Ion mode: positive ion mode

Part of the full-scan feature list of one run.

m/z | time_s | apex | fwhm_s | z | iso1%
466.259 | 876 | 4.0e1 | 6 | - | -
165.983 | 876 | 2.1e1 | 7 | - | -
546.481 | 876 | 1.6e1 | 3 | - | -
603.564 | 876 | 1.1e1 | 3 | - | -
112.513 | 876 | 3.1e1 | 7 | - | -
550.515 | 876 | 2.4e1 | 6 | - | -
606.589 | 876 | 2.1e1 | 5 | - | -
605.581 | 876 | 1.9e1 | 3 | - | -
311.251 | 877 | 5.6e1 | 8 | - | -
636.621 | 877 | 1.4e1 | 6 | - | -
542.184 | 877 | 1.1e1 | 3 | - | -
125.963 | 877 | 1.1e1 | 7 | - | -
506.244 | 877 | 5.3e1 | 15 | - | -
448.253 | 877 | 5.2e1 | 8 | - | -
111.516 | 877 | 5.1e1 | 4 | - | -
141.981 | 877 | 5.0e1 | 3 | - | -
564.542 | 877 | 2.5e1 | 5 | - | -
578.179 | 877 | 2.1e1 | 8 | - | -
534.488 | 878 | 2.3e1 | 7 | - | -
496.474 | 878 | 2.2e1 | 5 | - | -
554.552 | 878 | 2.1e1 | 9 | - | -
634.599 | 878 | 1.7e1 | 6 | - | -
504.446 | 878 | 2.5e1 | 4 | - | -
284.909 | 878 | 2.3e1 | 4 | - | -
590.557 | 878 | 2.0e1 | 3 | - | -
454.423 | 878 | 1.8e1 | 4 | - | -
609.599 | 878 | 1.6e1 | 10 | - | -
560.505 | 879 | 2.4e1 | 6 | - | -
588.541 | 879 | 2.1e1 | 9 | - | -
620.614 | 879 | 2.1e1 | 4 | - | -
599.400 | 879 | 5.1e1 | 2 | - | -
113.012 | 879 | 3.7e1 | 19 | - | -
115.962 | 879 | 3.3e1 | 5 | - | -
581.388 | 879 | 1.8e1 | 6 | - | -
539.179 | 880 | 6.3e1 | 7 | 1 | 42
256.260 | 880 | 3.9e1 | 7 | - | -
576.538 | 880 | 3.0e1 | 3 | - | -
563.528 | 880 | 1.6e1 | 3 | - | -
140.956 | 880 | 1.6e1 | 4 | - | -
570.478 | 880 | 1.5e1 | 5 | - | -
635.624 | 880 | 1.2e1 | 5 | - | -
609.173 | 880 | 1.2e1 | 4 | - | -
493.465 | 880 | 1.1e1 | 3 | - | -
633.400 | 880 | 3.5e1 | 7 | - | -
635.397 | 880 | 1.4e1 | 4 | - | -
583.403 | 881 | 6.2e1 | 4 | - | -
602.420 | 881 | 4.8e1 | 3 | - | -
466.253 | 881 | 4.6e1 | 18 | - | -
520.472 | 881 | 3.0e1 | 9 | - | -
245.872 | 881 | 3.0e1 | 4 | - | -
619.415 | 881 | 2.7e1 | 5 | - | -
142.987 | 881 | 2.3e1 | 6 | - | -
546.495 | 881 | 2.2e1 | 5 | - | -
676.671 | 881 | 1.2e1 | 4 | - | -
650.619 | 881 | 1.1e1 | 4 | - | -
599.393 | 881 | 5.6e1 | 6 | - | -
140.992 | 881 | 5.4e1 | 15 | - | -
506.243 | 881 | 4.2e1 | 4 | - | -
186.973 | 881 | 3.9e1 | 4 | - | -
557.387 | 881 | 3.3e1 | 6 | - | -
241.883 | 881 | 2.9e1 | 4 | - | -
367.252 | 881 | 1.7e1 | 3 | - | -
464.423 | 881 | 1.6e1 | 4 | - | -
497.458 | 881 | 1.2e1 | 4 | - | -
616.404 | 882 | 3.8e1 | 7 | - | -
619.429 | 882 | 2.9e1 | 5 | - | -
609.620 | 882 | 1.7e1 | 5 | - | -
158.962 | 882 | 1.4e1 | 7 | - | -
525.513 | 882 | 1.3e1 | 8 | - | -
440.427 | 882 | 1.2e1 | 4 | - | -
659.284 | 882 | 3.0e1 | 5 | - | -
578.558 | 882 | 2.9e1 | 3 | - | -
492.445 | 882 | 2.8e1 | 8 | - | -
590.540 | 882 | 2.6e1 | 4 | - | -
284.912 | 882 | 2.5e1 | 5 | - | -
484.474 | 882 | 2.1e1 | 6 | - | -
467.254 | 882 | 2.1e1 | 3 | - | -
513.513 | 882 | 1.4e1 | 3 | - | -
656.579 | 882 | 1.0e1 | 4 | - | -
114.013 | 882 | 1.0e1 | 7 | - | -
618.408 | 883 | 5.8e1 | 2 | - | -
637.296 | 883 | 5.5e1 | 4 | - | -
610.597 | 883 | 2.0e1 | 5 | - | -
113.962 | 883 | 1.9e1 | 8 | - | -
456.437 | 883 | 1.6e1 | 5 | - | -
101.961 | 883 | 1.0e1 | 5 | - | -
480.450 | 883 | 3.2e1 | 18 | - | -
564.536 | 883 | 3.1e1 | 8 | - | -
560.501 | 883 | 2.1e1 | 3 | - | -
648.626 | 883 | 1.8e1 | 5 | - | -
183.957 | 883 | 1.5e1 | 6 | - | -
293.875 | 883 | 1.0e1 | 3 | - | -
507.262 | 884 | 3.7e1 | 4 | - | -
522.490 | 884 | 3.6e1 | 5 | - | -
618.587 | 884 | 2.8e1 | 7 | - | -
566.552 | 884 | 2.7e1 | 10 | - | -
478.434 | 884 | 2.4e1 | 4 | - | -
554.540 | 884 | 2.3e1 | 7 | - | -
578.547 | 884 | 3.6e1 | 4 | - | -
508.478 | 884 | 3.5e1 | 3 | - | -
454.431 | 884 | 1.7e1 | 3 | - | -
117.961 | 884 | 1.3e1 | 3 | - | -
448.246 | 885 | 5.8e1 | 12 | - | -
506.254 | 885 | 4.9e1 | 4 | - | -
594.573 | 885 | 2.7e1 | 3 | - | -
504.456 | 885 | 2.4e1 | 9 | - | -
546.499 | 885 | 2.4e1 | 4 | - | -
590.550 | 885 | 2.4e1 | 3 | - | -
518.464 | 885 | 2.4e1 | 16 | 1 | 50
115.959 | 885 | 2.2e1 | 4 | - | -
607.584 | 885 | 1.9e1 | 5 | - | -
530.452 | 885 | 1.9e1 | 4 | - | -
290.606 | 885 | 1.3e1 | 6 | - | -
550.526 | 886 | 3.5e1 | 7 | - | -
532.479 | 886 | 3.3e1 | 3 | - | -
554.559 | 886 | 2.6e1 | 4 | - | -
101.506 | 886 | 2.0e1 | 6 | - | -
583.574 | 886 | 1.3e1 | 5 | - | -
143.069 | 886 | 1.2e1 | 3 | - | -
634.629 | 886 | 2.6e1 | 6 | - | -
577.536 | 886 | 1.6e1 | 4 | - | -
270.091 | 887 | 4.1e1 | 19 | - | -
622.616 | 887 | 2.6e1 | 4 | - | -
271.086 | 887 | 2.1e1 | 8 | - | -
100.008 | 887 | 2.0e1 | 8 | - | -
137.958 | 887 | 1.8e1 | 5 | - | -
595.576 | 887 | 1.5e1 | 6 | - | -
524.508 | 887 | 2.8e1 | 7 | - | -
478.429 | 887 | 1.9e1 | 4 | - | -
312.251 | 887 | 1.8e1 | 4 | - | -
244.878 | 887 | 1.6e1 | 3 | - | -
516.440 | 887 | 1.5e1 | 7 | - | -
555.551 | 887 | 1.4e1 | 5 | - | -
502.428 | 887 | 1.2e1 | 5 | - | -
678.655 | 887 | 1.2e1 | 10 | - | -
469.455 | 887 | 1.1e1 | 4 | - | -
508.479 | 888 | 4.2e1 | 6 | - | -
560.502 | 888 | 2.5e1 | 5 | - | -
1082.879 | 888 | 4.1e1 | 3 | - | -
507.254 | 888 | 3.5e1 | 8 | - | -
602.545 | 888 | 2.5e1 | 3 | - | -
470.466 | 888 | 2.1e1 | 3 | - | -
165.980 | 888 | 1.7e1 | 8 | - | -
1099.214 | 888 | 1.4e1 | 4 | - | -
1098.506 | 889 | 2.0e1 | 5 | - | -
1066.536 | 889 | 1.7e1 | 4 | - | -
563.530 | 889 | 1.6e1 | 9 | - | -
1085.188 | 889 | 1.4e1 | 3 | - | -
542.443 | 889 | 1.4e1 | 6 | - | -
124.962 | 889 | 1.0e1 | 5 | - | -
311.256 | 889 | 4.2e1 | 3 | - | -
1083.855 | 889 | 2.8e1 | 3 | - | -
498.492 | 889 | 2.7e1 | 6 | - | -
115.965 | 889 | 2.4e1 | 5 | - | -
1083.206 | 889 | 2.3e1 | 3 | - | -
639.128 | 889 | 2.0e1 | 4 | - | -
635.632 | 889 | 1.7e1 | 3 | - | -
577.546 | 889 | 1.5e1 | 6 | - | -
506.471 | 890 | 4.2e1 | 16 | - | -
618.576 | 890 | 2.9e1 | 5 | - | -
245.873 | 890 | 2.8e1 | 4 | - | -
576.528 | 890 | 2.6e1 | 11 | - | -
874.504 | 890 | 1.4e1 | 5 | - | -
636.629 | 890 | 2.7e1 | 10 | - | -
470.456 | 890 | 2.7e1 | 4 | - | -
338.335 | 890 | 1.0e1 | 5 | - | -
540.533 | 891 | 3.1e1 | 17 | - | -
480.442 | 891 | 3.1e1 | 7 | - | -
622.605 | 891 | 2.7e1 | 4 | - | -
596.587 | 891 | 2.6e1 | 4 | - | -
527.227 | 891 | 2.6e1 | 9 | - | -
593.572 | 891 | 1.9e1 | 5 | - | -
556.564 | 891 | 1.5e1 | 4 | - | -
690.646 | 891 | 1.4e1 | 3 | - | -
566.550 | 891 | 3.6e1 | 4 | - | -
606.586 | 891 | 3.6e1 | 15 | - | -
574.528 | 891 | 2.7e1 | 6 | - | -
610.609 | 891 | 2.1e1 | 4 | - | -
499.505 | 891 | 1.5e1 | 5 | - | -
555.566 | 891 | 1.2e1 | 5 | - | -
494.461 | 892 | 4.3e1 | 6 | - | -
311.251 | 892 | 4.1e1 | 5 | - | -
541.175 | 892 | 3.4e1 | 3 | - | -
492.446 | 892 | 3.3e1 | 5 | - | -
504.437 | 892 | 2.3e1 | 6 | - | -
501.360 | 892 | 2.1e1 | 10 | - | -
537.183 | 892 | 1.9e1 | 5 | - | -
479.417 | 892 | 1.8e1 | 6 | - | -
355.269 | 892 | 1.3e1 | 6 | - | -
661.622 | 892 | 1.0e1 | 5 | - | -
243.880 | 892 | 6.4e1 | 35 | - | -
496.474 | 892 | 4.0e1 | 14 | - | -
145.950 | 892 | 3.9e1 | 22 | - | -
602.565 | 892 | 2.9e1 | 4 | - | -
165.987 | 892 | 2.8e1 | 9 | - | -
157.080 | 892 | 2.4e1 | 10 | - | -
464.421 | 892 | 1.2e1 | 4 | - | -
282.273 | 893 | 4.7e1 | 5 | - | -
466.258 | 893 | 3.8e1 | 7 | - | -
634.610 | 893 | 3.2e1 | 7 | - | -
